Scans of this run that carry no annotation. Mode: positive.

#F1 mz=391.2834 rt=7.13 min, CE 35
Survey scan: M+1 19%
50-100%	148.890 / 150.124 / 167.035 / 168.051 / 279.101 / 280.033
10-50%	114.002 / 251.133 / 261.221 / 262.193 / 347.092 / 353.905 / 378.465
0-10%	260.095 / 356.261

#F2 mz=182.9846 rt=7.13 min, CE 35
50-100%	141.927
0-10%	159.703

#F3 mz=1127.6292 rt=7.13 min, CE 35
50-100%	517.003 / 700.232 / 1109.468

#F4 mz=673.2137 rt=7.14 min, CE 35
50-100%	599.582 / 652.432
10-50%	631.755

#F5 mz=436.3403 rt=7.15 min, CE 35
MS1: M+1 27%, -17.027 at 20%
50-100%	391.020
0-10%	239.081 / 404.359 / 420.391

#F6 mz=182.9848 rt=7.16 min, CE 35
50-100%	141.840

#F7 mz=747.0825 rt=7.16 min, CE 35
50-100%	227.858 / 464.848 / 659.858
10-50%	421.376

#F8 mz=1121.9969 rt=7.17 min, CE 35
50-100%	889.981 / 990.150
10-50%	971.180 / 1058.552
0-10%	512.036 / 610.852 / 666.069 / 755.303 / 778.173 / 790.375 / 877.718 / 878.443 / 879.144 / 991.050

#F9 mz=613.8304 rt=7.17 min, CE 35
50-100%	450.457 / 590.653 / 591.404
10-50%	533.748 / 559.676 / 578.152 / 595.917 / 596.800
0-10%	330.826

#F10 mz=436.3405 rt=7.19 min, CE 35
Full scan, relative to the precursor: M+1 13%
50-100%	391.041
10-50%	260.855
0-10%	394.733 / 419.178

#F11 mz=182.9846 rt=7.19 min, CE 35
50-100%	141.859

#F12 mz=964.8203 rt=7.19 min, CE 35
50-100%	306.883

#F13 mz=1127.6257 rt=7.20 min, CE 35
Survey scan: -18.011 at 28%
50-100%	989.829

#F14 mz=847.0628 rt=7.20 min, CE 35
50-100%	389.373 / 790.656
10-50%	555.373 / 653.267

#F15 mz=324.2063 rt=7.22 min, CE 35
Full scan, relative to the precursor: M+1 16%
50-100%	268.167
0-10%	212.103 / 279.002

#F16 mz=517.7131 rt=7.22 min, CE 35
50-100%	474.762
10-50%	500.790 / 510.638

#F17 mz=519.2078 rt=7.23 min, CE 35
50-100%	255.059 / 453.294 / 484.060 / 484.831 / 490.707
10-50%	281.098 / 374.765 / 385.927 / 473.134 / 502.933

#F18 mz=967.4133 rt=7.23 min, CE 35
50-100%	958.204
10-50%	293.187 / 833.361 / 931.286

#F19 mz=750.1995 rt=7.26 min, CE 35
50-100%	475.707

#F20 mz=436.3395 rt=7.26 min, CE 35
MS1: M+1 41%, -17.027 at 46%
50-100%	391.195
10-50%	419.204
0-10%	138.182 / 395.061 / 397.147

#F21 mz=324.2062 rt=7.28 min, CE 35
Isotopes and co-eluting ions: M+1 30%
50-100%	268.135
0-10%	212.074

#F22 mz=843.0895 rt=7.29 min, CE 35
50-100%	779.733
10-50%	646.957 / 786.602
0-10%	748.716 / 783.928 / 814.460

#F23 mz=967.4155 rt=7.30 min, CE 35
50-100%	576.641 / 921.609 / 957.911
10-50%	328.142 / 502.256 / 928.855

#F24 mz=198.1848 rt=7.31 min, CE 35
50-100%	156.822
10-50%	81.048 / 82.938 / 92.909 / 95.087 / 96.975 / 100.003 / 107.081 / 120.920 / 124.954 / 128.055 / 139.041 / 179.956
0-10%	68.957 / 71.973 / 78.954 / 163.007 / 170.186

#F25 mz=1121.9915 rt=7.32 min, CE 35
50-100%	878.217 / 990.032
10-50%	566.100 / 667.114 / 758.277 / 858.085 / 880.010 / 889.915 / 991.114 / 1084.314
0-10%	595.929 / 681.687 / 766.242 / 779.073 / 790.157 / 879.051 / 932.513

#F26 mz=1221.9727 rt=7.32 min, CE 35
50-100%	990.308 / 1090.119
10-50%	666.634 / 779.242 / 857.619 / 977.933 / 991.054
0-10%	453.160 / 534.623 / 626.252 / 866.183 / 912.122 / 1117.164

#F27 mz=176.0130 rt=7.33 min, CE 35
50-100%	157.863
10-50%	134.890 / 148.013 / 154.830 / 159.053
0-10%	120.019 / 132.027 / 132.890 / 147.073

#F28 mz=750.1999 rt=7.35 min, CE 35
50-100%	701.948
10-50%	267.259 / 509.154 / 549.484

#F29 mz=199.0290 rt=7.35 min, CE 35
50-100%	157.989
10-50%	82.882 / 110.022 / 111.973 / 171.139 / 180.993 / 181.948
0-10%	74.091 / 93.036 / 95.885 / 100.013 / 114.085 / 122.012 / 128.080 / 135.002 / 139.033 / 140.092 / 152.854

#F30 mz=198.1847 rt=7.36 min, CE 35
50-100%	106.888 / 157.023 / 180.043
10-50%	69.073 / 104.898 / 135.164 / 142.160 / 154.071 / 163.007
0-10%	128.033 / 156.137

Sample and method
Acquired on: LTQ-FT (Thermo Fisher Scientific)
Sample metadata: blank injection
Data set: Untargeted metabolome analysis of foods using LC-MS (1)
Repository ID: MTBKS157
